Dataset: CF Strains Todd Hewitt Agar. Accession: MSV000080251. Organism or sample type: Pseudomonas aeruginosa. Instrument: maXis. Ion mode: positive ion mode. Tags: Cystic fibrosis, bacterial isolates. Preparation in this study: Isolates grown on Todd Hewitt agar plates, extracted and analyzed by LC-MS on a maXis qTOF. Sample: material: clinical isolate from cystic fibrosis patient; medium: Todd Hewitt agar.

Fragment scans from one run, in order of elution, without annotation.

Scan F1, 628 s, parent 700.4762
700.473:1.00,
698.565:0.11,
698.462:0.20,
697.514:0.29,
642.459:0.13,
640.454:0.15,
633.448:0.14,
592.204:0.13,
589.385:0.18,
555.281:0.12,
537.540:0.12,
532.973:0.12,
528.331:0.13,
521.529:0.12,
499.005:0.12,
423.871:0.12,
384.196:0.13,
382.958:0.11,
369.165:0.11,
359.218:0.13,
338.201:0.12,
321.151:0.19,
320.144:0.42,
292.215:0.17,
276.141:0.12,
268.996:0.15,
261.109:0.12,
257.132:0.13,
256.134:0.11,
249.085:0.14,
226.945:0.15,
220.870:0.14,
199.813:0.13,
181.954:0.19,
157.119:0.12,
157.014:0.11

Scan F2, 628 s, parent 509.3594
509.362:1.00,
507.350:0.13,
398.237:0.09,
397.235:0.11,
386.913:0.09,
379.809:0.11,
379.247:0.11,
371.259:0.12,
371.174:0.12,
325.853:0.09,
311.145:0.09,
294.810:0.11,
284.807:0.14,
274.801:0.11,
270.978:0.11,
257.913:0.08,
254.295:0.10,
251.129:0.08,
245.079:0.08,
242.844:0.09,
217.178:0.10,
205.045:0.11,
195.014:0.11,
190.919:0.09,
184.894:0.08,
177.162:0.08,
176.067:0.14,
175.057:0.10,
172.883:0.08,
158.035:0.09,
154.084:0.09,
134.998:0.10,
113.062:0.11,
107.963:0.13,
98.031:0.09,
93.071:0.12

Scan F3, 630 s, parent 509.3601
509.358:1.00,
507.335:0.09,
507.231:0.08,
473.446:0.08,
472.309:0.08,
453.377:0.07,
443.317:0.07,
399.228:0.09,
398.291:0.07,
397.284:0.08,
397.232:0.26,
394.989:0.10,
391.343:0.07,
382.327:0.07,
376.333:0.07,
371.187:0.08,
363.157:0.07,
348.247:0.09,
332.246:0.07,
311.293:0.08,
311.084:0.09,
298.109:0.08,
239.146:0.07,
226.887:0.08,
199.147:0.08,
187.139:0.11,
178.158:0.08,
176.067:0.12,
175.033:0.10,
171.136:0.11,
169.098:0.09,
160.959:0.08,
146.021:0.08,
132.984:0.08,
118.092:0.07,
107.967:0.08

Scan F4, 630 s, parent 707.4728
707.473:1.00,
705.455:0.23,
704.743:0.07,
704.470:0.16,
703.556:0.07,
676.290:0.07,
647.473:0.09,
646.475:0.14,
625.492:0.10,
624.478:0.09,
595.349:0.11,
594.347:0.08,
551.330:0.08,
536.350:0.07,
535.343:0.11,
487.802:0.08,
445.256:0.08,
409.783:0.08,
406.353:0.08,
397.165:0.07,
345.180:0.10,
329.241:0.08,
306.132:0.08,
291.179:0.09,
288.262:0.09,
272.859:0.08,
268.122:0.08,
260.129:0.13,
246.185:0.08,
235.168:0.08,
205.090:0.09,
190.905:0.07,
168.037:0.08,
118.994:0.09,
117.093:0.07,
115.080:0.08

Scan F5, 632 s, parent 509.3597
509.360:1.00,
470.332:0.07,
447.415:0.06,
443.325:0.05,
441.965:0.05,
405.248:0.05,
398.260:0.05,
397.236:0.16,
384.737:0.05,
382.210:0.05,
368.068:0.05,
347.131:0.06,
336.794:0.06,
318.374:0.05,
310.313:0.05,
285.803:0.06,
283.268:0.05,
282.278:0.05,
275.130:0.05,
262.849:0.05,
256.261:0.06,
253.063:0.07,
249.304:0.06,
235.096:0.05,
217.090:0.07,
215.135:0.06,
213.165:0.05,
190.098:0.06,
184.902:0.07,
176.064:0.05,
162.048:0.05,
149.015:0.05,
144.978:0.05,
132.989:0.05,
121.066:0.06,
113.057:0.05

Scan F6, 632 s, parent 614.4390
614.442:1.00,
612.894:0.12,
612.405:0.09,
611.895:0.26,
611.383:0.11,
609.731:0.12,
594.400:0.11,
574.330:0.10,
572.396:0.11,
566.572:0.10,
558.380:0.10,
503.315:0.13,
502.314:0.18,
459.160:0.10,
435.283:0.11,
414.319:0.13,
393.028:0.09,
380.324:0.10,
323.227:0.10,
311.305:0.09,
310.299:0.10,
303.162:0.12,
282.280:0.13,
241.068:0.12,
239.053:0.11,
235.090:0.11,
227.199:0.09,
211.064:0.12,
204.140:0.09,
190.016:0.11,
181.048:0.11,
179.026:0.09,
147.001:0.10,
125.104:0.15,
107.965:0.11,
54.933:0.11

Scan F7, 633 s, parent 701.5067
701.509:1.00,
699.566:0.04,
698.458:0.10,
684.151:0.04,
679.469:0.04,
620.421:0.04,
591.398:0.04,
590.394:0.05,
589.383:0.15,
559.509:0.04,
533.322:0.04,
531.688:0.04,
527.004:0.04,
460.309:0.06,
459.384:0.04,
459.318:0.16,
451.681:0.04,
432.290:0.04,
376.175:0.07,
375.197:0.05,
373.216:0.04,
343.088:0.04,
323.153:0.04,
311.179:0.04,
306.286:0.04,
280.149:0.04,
221.752:0.04,
216.923:0.04,
206.139:0.04,
180.140:0.05,
177.111:0.04,
176.062:0.04,
172.034:0.04,
139.143:0.04,
135.005:0.04,
113.131:0.04

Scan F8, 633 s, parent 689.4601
689.463:1.00,
687.448:0.17,
687.165:0.07,
686.940:0.07,
686.790:0.09,
686.554:0.12,
686.458:0.16,
627.447:0.11,
577.339:0.11,
551.500:0.08,
549.282:0.07,
530.103:0.08,
522.359:0.10,
499.227:0.07,
496.397:0.07,
478.321:0.07,
406.234:0.08,
390.349:0.08,
362.779:0.10,
337.967:0.07,
309.132:0.11,
306.139:0.14,
286.193:0.07,
284.810:0.13,
281.198:0.07,
278.166:0.07,
260.126:0.11,
247.037:0.08,
239.097:0.07,
196.870:0.08,
184.886:0.08,
132.984:0.09,
132.108:0.10,
123.111:0.08,
83.084:0.09,
49.050:0.09

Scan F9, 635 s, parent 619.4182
619.418:1.00,
617.531:0.11,
617.458:0.38,
616.578:0.23,
616.467:0.10,
605.986:0.10,
601.292:0.10,
573.367:0.13,
563.333:0.10,
546.363:0.10,
538.448:0.18,
522.268:0.12,
509.300:0.19,
508.291:0.23,
507.290:0.40,
491.355:0.14,
489.269:0.10,
469.397:0.10,
401.148:0.10,
377.159:0.12,
376.298:0.11,
371.160:0.11,
361.182:0.10,
342.263:0.10,
324.139:0.09,
310.271:0.11,
268.089:0.10,
234.956:0.13,
219.065:0.09,
215.114:0.10,
193.083:0.09,
181.083:0.13,
151.068:0.10,
143.003:0.11,
135.076:0.10,
82.944:0.13

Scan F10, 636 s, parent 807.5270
807.525:1.00,
805.629:0.16,
805.522:0.46,
804.548:0.27,
804.520:0.16,
804.331:0.15,
803.571:0.15,
763.624:0.15,
747.506:0.25,
728.976:0.15,
716.957:0.15,
705.533:0.25,
669.783:0.14,
649.347:0.16,
551.363:0.15,
535.275:0.16,
524.298:0.15,
522.397:0.14,
512.520:0.17,
469.381:0.14,
444.293:0.15,
421.256:0.15,
416.865:0.15,
395.911:0.15,
389.125:0.14,
332.183:0.16,
312.118:0.17,
311.125:0.29,
311.104:0.46,
294.100:0.14,
205.119:0.18,
177.082:0.16,
169.157:0.18,
166.092:0.17,
165.107:0.15,
157.102:0.14

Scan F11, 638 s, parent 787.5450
787.549:1.00,
786.022:0.18,
785.522:0.25,
785.122:0.11,
767.030:0.09,
763.021:0.09,
756.533:0.11,
728.529:0.12,
727.519:0.26,
706.547:0.11,
705.545:0.14,
704.461:0.10,
675.428:0.08,
620.443:0.08,
593.013:0.09,
559.516:0.09,
501.871:0.08,
482.763:0.08,
463.975:0.08,
421.293:0.09,
410.872:0.08,
400.247:0.08,
380.915:0.08,
379.926:0.12,
356.023:0.09,
295.220:0.10,
278.973:0.10,
267.096:0.12,
229.146:0.12,
215.136:0.13,
209.027:0.08,
203.123:0.08,
200.120:0.11,
190.900:0.08,
119.087:0.12,
87.044:0.09

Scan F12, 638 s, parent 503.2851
503.286:1.00,
464.974:0.09,
458.280:0.09,
457.328:0.12,
457.280:0.12,
403.280:0.12,
399.238:0.18,
395.303:0.12,
391.246:0.11,
390.272:0.11,
381.190:0.11,
364.983:0.12,
348.241:0.09,
296.256:0.10,
286.814:0.11,
281.973:0.10,
278.140:0.12,
274.169:0.13,
267.177:0.10,
260.134:0.12,
243.126:0.12,
232.135:0.14,
211.044:0.10,
206.903:0.18,
200.075:0.13,
199.122:0.12,
184.884:0.10,
183.072:0.11,
181.101:0.12,
171.118:0.16,
162.056:0.12,
153.054:0.09,
144.917:0.14,
135.084:0.12,
118.066:0.15,
105.091:0.13

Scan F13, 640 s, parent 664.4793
664.478:1.00,
662.468:0.09,
662.422:0.18,
661.510:0.11,
661.475:0.27,
635.066:0.10,
605.476:0.11,
604.449:0.11,
592.384:0.09,
568.794:0.10,
553.372:0.15,
552.352:0.38,
511.577:0.11,
510.562:0.20,
510.334:0.12,
497.369:0.11,
493.304:0.16,
469.206:0.10,
452.306:0.11,
448.385:0.09,
441.245:0.09,
440.230:0.14,
438.780:0.10,
396.244:0.14,
394.244:0.10,
380.203:0.10,
337.226:0.17,
311.298:0.11,
291.217:0.11,
224.240:0.10,
211.908:0.10,
189.012:0.09,
188.144:0.10,
166.085:0.09,
161.020:0.10,
158.959:0.10

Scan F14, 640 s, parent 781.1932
781.192:1.00,
779.560:0.16,
779.504:0.19,
742.410:0.14,
719.549:0.13,
628.072:0.13,
532.327:0.13,
511.392:0.13,
496.323:0.16,
467.274:0.14,
457.264:0.13,
446.123:0.27,
374.095:0.19,
373.095:0.23,
361.024:0.13,
357.070:0.42,
356.075:0.16,
355.072:0.17,
343.008:0.14,
306.160:0.15,
302.062:0.13,
300.064:0.20,
297.075:0.12,
286.015:0.16,
284.816:0.15,
267.000:0.13,
258.146:0.14,
225.062:0.32,
203.128:0.14,
200.119:0.34,
186.772:0.13,
177.054:0.13,
167.052:0.16,
163.055:0.13,
118.086:0.16,
87.043:0.14

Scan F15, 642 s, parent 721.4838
721.484:1.00,
719.473:0.79,
662.469:0.11,
661.544:0.10,
661.474:0.15,
610.420:0.11,
609.359:0.11,
608.392:0.11,
607.334:0.11,
585.304:0.09,
579.517:0.09,
578.521:0.22,
577.516:0.14,
531.692:0.11,
520.375:0.09,
469.975:0.10,
401.435:0.09,
357.151:0.10,
336.141:0.13,
335.206:0.09,
313.269:0.09,
311.235:0.09,
301.120:0.10,
300.010:0.09,
285.096:0.29,
279.148:0.10,
267.084:0.11,
265.075:0.09,
240.093:0.09,
210.910:0.11,
203.066:0.09,
175.040:0.09,
133.062:0.09,
109.108:0.10,
95.086:0.10,
91.053:0.09

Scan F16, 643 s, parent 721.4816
721.483:1.00,
719.470:0.55,
718.359:0.10,
662.457:0.10,
661.463:0.10,
611.720:0.10,
607.348:0.10,
578.524:0.18,
577.512:0.40,
549.337:0.09,
530.385:0.10,
496.254:0.10,
420.007:0.09,
353.258:0.09,
348.139:0.09,
341.169:0.11,
313.159:0.10,
286.105:0.12,
285.091:0.16,
268.088:0.17,
267.087:0.27,
265.249:0.15,
265.070:0.15,
264.265:0.11,
257.969:0.11,
239.095:0.11,
226.956:0.10,
223.882:0.09,
221.078:0.16,
216.917:0.12,
214.986:0.09,
211.095:0.09,
158.965:0.09,
116.911:0.12,
93.930:0.12,
83.086:0.09

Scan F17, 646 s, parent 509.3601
509.360:1.00,
507.850:0.05,
507.335:0.11,
507.066:0.04,
470.389:0.04,
469.323:0.11,
462.310:0.06,
398.245:0.09,
397.236:0.36,
387.002:0.06,
381.799:0.05,
371.161:0.06,
356.191:0.04,
345.323:0.05,
329.173:0.04,
328.812:0.04,
325.200:0.04,
324.222:0.05,
324.193:0.05,
308.017:0.04,
292.966:0.07,
287.271:0.08,
285.113:0.08,
283.265:0.05,
270.317:0.05,
256.264:0.06,
253.880:0.04,
244.062:0.06,
216.920:0.06,
213.073:0.04,
210.048:0.06,
176.062:0.04,
176.031:0.07,
175.033:0.05,
143.086:0.04,
95.082:0.05

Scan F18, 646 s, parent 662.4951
662.495:1.00,
660.456:0.15,
660.390:0.12,
659.538:0.11,
659.441:0.23,
659.333:0.11,
601.454:0.12,
596.429:0.10,
553.356:0.17,
552.983:0.10,
552.351:0.44,
550.371:0.18,
511.556:0.09,
510.566:0.13,
506.963:0.09,
492.336:0.18,
440.222:0.11,
438.246:0.10,
436.300:0.12,
430.704:0.09,
429.278:0.09,
428.109:0.09,
400.242:0.09,
380.215:0.09,
352.207:0.11,
342.999:0.09,
290.203:0.11,
263.152:0.10,
225.121:0.12,
209.113:0.09,
181.948:0.10,
177.132:0.10,
175.051:0.11,
162.053:0.10,
136.060:0.12,
135.116:0.10

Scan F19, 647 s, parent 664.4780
664.476:1.00,
662.491:0.64,
661.536:0.08,
623.462:0.08,
553.346:0.22,
552.353:0.48,
552.299:0.12,
550.376:0.13,
550.366:0.20,
511.335:0.08,
510.553:0.12,
506.350:0.10,
493.325:0.08,
492.335:0.14,
446.329:0.12,
441.230:0.08,
438.243:0.08,
437.197:0.08,
421.221:0.07,
372.262:0.12,
347.279:0.09,
335.179:0.07,
334.201:0.11,
329.010:0.08,
299.308:0.09,
278.135:0.07,
268.809:0.08,
260.129:0.10,
252.121:0.09,
234.139:0.08,
226.961:0.12,
218.072:0.07,
216.140:0.09,
216.098:0.08,
172.979:0.07,
87.042:0.09

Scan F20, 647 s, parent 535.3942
535.396:0.42,
533.425:0.10,
533.376:0.31,
532.356:0.10,
531.425:0.13,
519.527:0.10,
491.262:0.12,
473.350:0.09,
445.277:0.10,
424.272:0.10,
423.275:0.15,
421.250:0.10,
401.439:0.12,
371.175:0.09,
366.761:0.09,
311.284:0.13,
311.147:0.14,
299.303:0.18,
283.284:0.19,
282.325:0.10,
282.277:1.00,
282.101:0.10,
281.861:0.11,
281.294:0.24,
279.081:0.10,
277.913:0.11,
272.977:0.12,
254.266:0.09,
184.883:0.11,
176.825:0.14,
176.067:0.11,
162.043:0.09,
149.025:0.12,
137.133:0.12,
123.114:0.11,
122.085:0.10

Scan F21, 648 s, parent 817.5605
817.558:1.00,
816.048:0.13,
815.534:0.46,
815.034:0.67,
814.536:0.56,
813.565:0.11,
792.040:0.11,
760.981:0.12,
758.531:0.17,
756.540:0.15,
754.516:0.11,
747.490:0.11,
704.461:0.11,
704.404:0.12,
606.392:0.11,
598.395:0.10,
557.384:0.10,
545.378:0.11,
446.271:0.11,
427.314:0.11,
417.245:0.13,
409.275:0.13,
363.259:0.11,
342.141:0.14,
293.175:0.27,
292.224:0.12,
288.162:0.12,
283.121:0.16,
281.094:0.12,
261.146:0.12,
233.164:0.10,
226.941:0.11,
200.952:0.10,
157.118:0.11,
115.076:0.10,
87.048:0.11

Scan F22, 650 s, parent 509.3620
509.363:1.00,
507.610:0.05,
507.327:0.12,
470.434:0.05,
469.365:0.08,
469.325:0.05,
465.330:0.05,
423.255:0.05,
400.267:0.06,
400.236:0.06,
398.857:0.05,
398.244:0.08,
397.234:0.56,
373.149:0.05,
371.180:0.09,
357.194:0.06,
356.198:0.08,
326.295:0.06,
325.215:0.05,
325.154:0.05,
324.200:0.05,
324.190:0.06,
311.100:0.06,
285.108:0.13,
283.179:0.08,
278.870:0.05,
278.840:0.05,
267.097:0.06,
262.251:0.05,
253.045:0.04,
252.085:0.06,
228.229:0.06,
189.056:0.06,
175.034:0.06,
149.026:0.08,
90.980:0.05

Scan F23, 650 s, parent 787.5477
787.546:1.00,
786.027:0.12,
785.506:0.09,
769.521:0.09,
757.841:0.11,
728.534:0.22,
727.522:0.18,
705.538:0.10,
700.947:0.10,
676.433:0.12,
588.824:0.08,
518.330:0.08,
498.994:0.09,
488.696:0.09,
488.314:0.12,
483.966:0.09,
455.188:0.09,
453.768:0.10,
450.989:0.10,
439.026:0.09,
429.255:0.09,
408.217:0.09,
382.994:0.09,
311.117:0.10,
281.096:0.13,
273.212:0.09,
255.061:0.10,
222.974:0.11,
216.923:0.08,
200.947:0.10,
184.892:0.10,
176.993:0.10,
149.018:0.10,
128.061:0.10,
124.086:0.09,
87.041:0.09

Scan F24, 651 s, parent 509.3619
509.361:1.00,
507.339:0.07,
503.587:0.04,
493.277:0.05,
470.322:0.04,
469.323:0.08,
404.138:0.04,
400.661:0.04,
398.238:0.09,
397.236:0.51,
397.163:0.04,
392.651:0.04,
375.899:0.04,
372.181:0.05,
371.185:0.04,
357.190:0.05,
342.180:0.04,
329.220:0.04,
324.204:0.05,
323.186:0.05,
285.108:0.11,
284.806:0.04,
247.936:0.06,
219.067:0.04,
204.983:0.04,
195.974:0.04,
189.018:0.06,
184.886:0.04,
176.067:0.06,
161.013:0.06,
158.964:0.05,
132.104:0.04,
121.097:0.05,
107.965:0.04,
90.979:0.06,
83.090:0.04

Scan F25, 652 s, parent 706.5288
706.527:1.00,
704.971:0.10,
703.511:0.22,
702.517:0.13,
689.431:0.06,
663.462:0.08,
636.446:0.06,
635.449:0.07,
626.941:0.09,
626.907:0.07,
595.402:0.11,
594.400:0.36,
558.966:0.06,
497.019:0.06,
483.280:0.11,
482.274:0.13,
465.324:0.08,
438.275:0.11,
436.272:0.14,
399.242:0.07,
352.138:0.07,
344.224:0.06,
326.177:0.07,
319.231:0.07,
316.116:0.08,
306.130:0.17,
280.156:0.07,
262.147:0.06,
255.130:0.06,
235.896:0.08,
228.211:0.08,
200.123:0.08,
184.948:0.07,
176.132:0.07,
157.122:0.07,
135.118:0.08

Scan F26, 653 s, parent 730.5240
730.524:1.00,
728.511:0.54,
727.471:0.13,
726.532:0.07,
711.018:0.08,
704.945:0.07,
686.456:0.08,
685.435:0.07,
622.378:0.07,
619.410:0.07,
618.398:0.09,
613.430:0.08,
609.340:0.07,
502.966:0.07,
475.335:0.07,
441.206:0.07,
416.272:0.08,
392.214:0.08,
379.214:0.09,
370.233:0.07,
369.231:0.09,
337.222:0.07,
300.990:0.07,
258.875:0.08,
255.090:0.10,
239.147:0.08,
239.100:0.07,
224.058:0.08,
223.092:0.07,
221.137:0.07,
215.147:0.08,
206.145:0.09,
189.045:0.07,
176.110:0.07,
157.122:0.17,
151.100:0.07

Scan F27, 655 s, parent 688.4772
688.476:1.00,
686.439:0.16,
685.430:0.15,
684.774:0.08,
647.507:0.10,
604.475:0.08,
577.353:0.25,
576.351:0.12,
575.338:0.08,
555.385:0.10,
554.396:0.10,
553.391:0.29,
535.148:0.08,
472.261:0.08,
464.285:0.08,
464.229:0.14,
460.298:0.11,
459.272:0.08,
446.216:0.13,
433.017:0.09,
341.179:0.10,
319.002:0.08,
315.172:0.10,
315.101:0.09,
313.189:0.08,
309.162:0.08,
299.208:0.08,
296.183:0.08,
269.200:0.09,
255.148:0.08,
254.942:0.10,
226.960:0.08,
216.136:0.09,
192.104:0.09,
157.146:0.10,
99.079:0.09

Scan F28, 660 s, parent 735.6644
735.665:1.00,
734.163:0.05,
733.965:0.03,
733.650:0.46,
732.687:0.08,
731.682:0.09,
677.642:0.04,
675.630:0.12,
674.640:0.05,
674.605:0.03,
647.568:0.03,
624.519:0.04,
623.522:0.07,
619.529:0.04,
563.479:0.05,
562.479:0.03,
497.393:0.04,
490.769:0.04,
472.345:0.03,
451.318:0.04,
442.695:0.04,
353.239:0.04,
281.160:0.05,
279.148:0.06,
258.160:0.05,
257.157:0.06,
255.143:0.03,
254.205:0.04,
240.146:0.08,
239.142:0.33,
237.127:0.08,
221.127:0.06,
195.143:0.07,
193.129:0.08,
175.070:0.03,
105.103:0.03

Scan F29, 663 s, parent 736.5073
736.504:0.98,
734.499:0.89,
734.409:0.22,
734.060:0.29,
733.995:0.21,
733.484:1.00,
732.528:0.43,
647.419:0.36,
623.380:0.27,
621.361:0.34,
619.412:0.25,
611.388:0.22,
599.497:0.24,
577.519:0.40,
517.356:0.27,
477.253:0.22,
379.282:0.21,
323.106:0.22,
316.190:0.21,
283.255:0.24,
280.085:0.21,
259.095:0.24,
257.128:0.22,
257.099:0.23,
240.094:0.49,
239.090:0.80,
237.085:0.25,
222.982:0.22,
206.802:0.22,
194.085:0.21,
193.083:0.61,
154.973:0.21,
145.101:0.22,
120.965:0.25,
115.074:0.33,
97.063:0.24

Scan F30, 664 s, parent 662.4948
662.499:1.00,
659.451:0.09,
640.879:0.06,
616.718:0.06,
600.447:0.06,
550.377:0.17,
532.402:0.10,
523.128:0.06,
519.357:0.06,
510.560:0.11,
478.320:0.06,
455.034:0.06,
443.405:0.06,
438.245:0.17,
420.314:0.09,
385.178:0.06,
354.172:0.06,
340.886:0.06,
337.156:0.06,
336.175:0.06,
331.196:0.07,
328.918:0.07,
321.864:0.08,
311.288:0.06,
308.177:0.08,
295.197:0.09,
237.140:0.06,
226.951:0.08,
223.095:0.07,
216.985:0.06,
179.107:0.06,
158.965:0.16,
150.980:0.06,
130.164:0.06,
123.007:0.06,
117.090:0.06

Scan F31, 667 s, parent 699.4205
699.417:1.00,
697.464:0.07,
697.365:0.05,
696.741:0.05,
696.488:0.06,
675.453:0.05,
578.539:0.05,
567.297:0.05,
517.474:0.05,
505.448:0.06,
498.051:0.05,
487.316:0.05,
485.426:0.06,
460.133:0.07,
339.145:0.06,
329.094:0.05,
256.972:0.07,
253.073:0.05,
240.884:0.08,
233.173:0.09,
233.071:0.06,
226.955:0.07,
214.151:0.06,
208.068:0.05,
207.066:0.06,
203.128:0.07,
191.010:0.04,
177.106:0.07,
172.959:0.04,
162.996:0.06,
120.965:0.05,
117.092:0.05,
107.965:0.10,
101.096:0.07,
90.979:0.07,
87.041:0.07

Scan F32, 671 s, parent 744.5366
744.536:1.00,
742.520:0.26,
740.524:0.05,
701.419:0.03,
688.503:0.04,
685.509:0.06,
684.514:0.08,
682.494:0.03,
666.528:0.04,
635.371:0.03,
632.412:0.05,
631.402:0.03,
630.387:0.05,
600.154:0.03,
572.389:0.04,
570.376:0.03,
541.943:0.03,
520.276:0.04,
309.150:0.04,
308.149:0.07,
306.128:0.05,
305.164:0.03,
290.133:0.04,
288.123:0.03,
269.103:0.08,
252.093:0.06,
251.091:0.11,
216.918:0.04,
213.072:0.03,
205.080:0.03,
180.105:0.03,
168.111:0.03,
162.051:0.03,
143.860:0.03,
142.079:0.03,
121.100:0.03

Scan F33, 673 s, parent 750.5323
750.536:0.27,
748.524:1.00,
747.501:0.65,
746.542:0.12,
711.493:0.06,
689.508:0.16,
688.505:0.26,
687.477:0.08,
667.525:0.16,
666.526:0.11,
636.413:0.06,
636.401:0.05,
635.378:0.09,
585.136:0.06,
583.435:0.05,
574.399:0.07,
554.401:0.07,
548.384:0.08,
547.070:0.06,
464.230:0.07,
417.237:0.05,
403.274:0.07,
392.323:0.05,
389.273:0.06,
359.171:0.06,
317.176:0.05,
309.147:0.07,
270.988:0.05,
270.103:0.06,
269.099:0.09,
261.169:0.05,
252.086:0.12,
251.090:0.29,
233.083:0.06,
181.083:0.05,
90.975:0.06

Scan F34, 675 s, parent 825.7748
825.779:1.00,
823.716:0.16,
771.747:0.11,
766.735:0.12,
761.426:0.12,
691.144:0.11,
587.000:0.14,
549.498:0.11,
517.507:0.11,
487.472:0.11,
486.455:0.13,
479.333:0.14,
478.425:0.13,
477.419:0.25,
464.399:0.13,
432.003:0.11,
429.939:0.11,
423.180:0.12,
416.305:0.13,
389.287:0.11,
361.289:0.13,
353.054:0.12,
352.258:0.22,
350.243:0.21,
343.267:0.16,
335.233:0.16,
334.918:0.12,
334.232:0.12,
332.256:0.11,
332.220:0.14,
290.248:0.11,
227.008:0.11,
205.035:0.14,
204.967:0.13,
190.166:0.13,
186.163:0.12

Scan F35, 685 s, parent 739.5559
739.555:1.00,
737.489:0.14,
736.447:0.09,
735.448:0.13,
697.479:0.12,
684.519:0.21,
683.501:0.14,
682.506:0.12,
607.045:0.11,
577.431:0.14,
576.426:0.32,
575.425:0.91,
573.406:0.10,
421.350:0.13,
418.828:0.10,
393.278:0.12,
391.277:0.23,
389.267:0.10,
353.802:0.10,
346.186:0.10,
318.372:0.10,
309.150:0.18,
308.145:0.40,
306.133:0.10,
290.140:0.12,
288.116:0.10,
280.153:0.16,
273.199:0.10,
267.161:0.10,
262.142:0.10,
260.156:0.10,
251.087:0.12,
224.786:0.10,
216.137:0.10,
207.164:0.09,
120.964:0.15

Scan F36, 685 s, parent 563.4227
563.422:1.00,
561.513:0.18,
561.388:0.26,
561.321:0.40,
560.514:0.31,
560.384:0.14,
553.858:0.13,
533.473:0.15,
504.416:0.11,
494.396:0.12,
462.978:0.13,
459.123:0.14,
452.322:0.19,
451.374:0.15,
451.289:0.18,
363.129:0.14,
339.175:0.16,
327.334:0.11,
311.311:0.11,
310.305:0.31,
309.320:0.15,
307.220:0.11,
305.810:0.11,
299.308:0.11,
282.276:0.37,
281.286:0.14,
270.319:0.12,
226.944:0.16,
206.895:0.11,
202.000:0.14,
199.126:0.12,
176.066:0.14,
158.965:0.32,
132.988:0.15,
122.080:0.13,
90.974:0.12

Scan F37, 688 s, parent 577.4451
577.443:1.00,
575.495:0.12,
575.429:0.26,
575.324:0.14,
557.512:0.11,
546.537:0.14,
533.997:0.13,
518.440:0.17,
517.416:0.14,
515.399:0.17,
466.310:0.12,
465.316:0.14,
406.291:0.12,
405.292:0.12,
310.335:0.11,
306.175:0.11,
296.263:0.14,
268.813:0.12,
253.184:0.21,
251.012:0.13,
233.157:0.16,
224.171:0.12,
216.924:0.17,
213.038:0.13,
207.192:0.12,
207.169:0.24,
205.153:0.12,
189.165:0.11,
187.146:0.13,
184.892:0.14,
162.050:0.23,
158.968:0.13,
149.130:0.19,
147.076:0.11,
121.099:0.11,
109.104:0.12

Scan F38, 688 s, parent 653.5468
650.416:0.08,
650.351:0.07,
546.377:0.23,
545.348:0.07,
544.371:0.12,
452.942:0.06,
433.234:0.19,
432.231:0.06,
356.889:0.06,
322.125:0.06,
300.834:0.08,
293.164:0.06,
283.135:0.10,
282.279:0.06,
282.133:0.21,
282.072:0.07,
264.122:1.00,
262.109:0.09,
252.972:0.06,
236.125:0.12,
226.948:0.09,
226.081:0.10,
225.078:0.08,
221.101:0.07,
219.216:0.06,
193.134:0.06,
192.138:0.14,
190.175:0.07,
190.124:0.10,
178.092:0.08,
176.038:0.07,
168.102:0.07,
162.127:0.07,
162.046:0.07,
141.063:0.07,
61.922:0.08

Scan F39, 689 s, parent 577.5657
577.565:1.00,
575.544:0.34,
533.130:0.16,
517.533:0.21,
469.535:0.15,
463.391:0.14,
439.238:0.12,
406.403:0.13,
399.328:0.14,
353.247:0.18,
351.247:0.14,
321.311:0.13,
315.260:0.16,
310.883:0.14,
306.970:0.12,
272.251:0.13,
271.268:0.12,
269.231:0.12,
253.231:0.39,
252.962:0.12,
235.225:0.15,
233.208:0.14,
225.163:0.21,
217.197:0.16,
207.215:0.22,
197.157:0.12,
189.204:0.23,
184.923:0.13,
181.121:0.13,
175.067:0.25,
155.063:0.11,
149.127:0.14,
127.099:0.13,
117.054:0.14,
115.107:0.28,
109.087:0.12

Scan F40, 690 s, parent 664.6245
664.625:0.90,
662.608:0.53,
662.201:0.09,
661.603:1.00,
660.653:0.21,
604.589:0.12,
603.586:0.11,
602.567:0.14,
601.572:0.13,
599.983:0.09,
592.240:0.09,
552.485:0.12,
551.469:0.16,
550.453:0.10,
549.454:0.15,
548.507:0.08,
511.673:0.11,
510.670:0.25,
493.388:0.08,
489.418:0.10,
274.236:0.08,
265.175:0.09,
243.141:0.14,
233.241:0.13,
230.169:0.10,
227.136:0.34,
227.001:0.13,
225.121:0.59,
218.966:0.08,
207.104:0.23,
183.144:0.11,
181.153:0.09,
181.127:0.14,
165.093:0.08,
136.114:0.08,
99.100:0.09
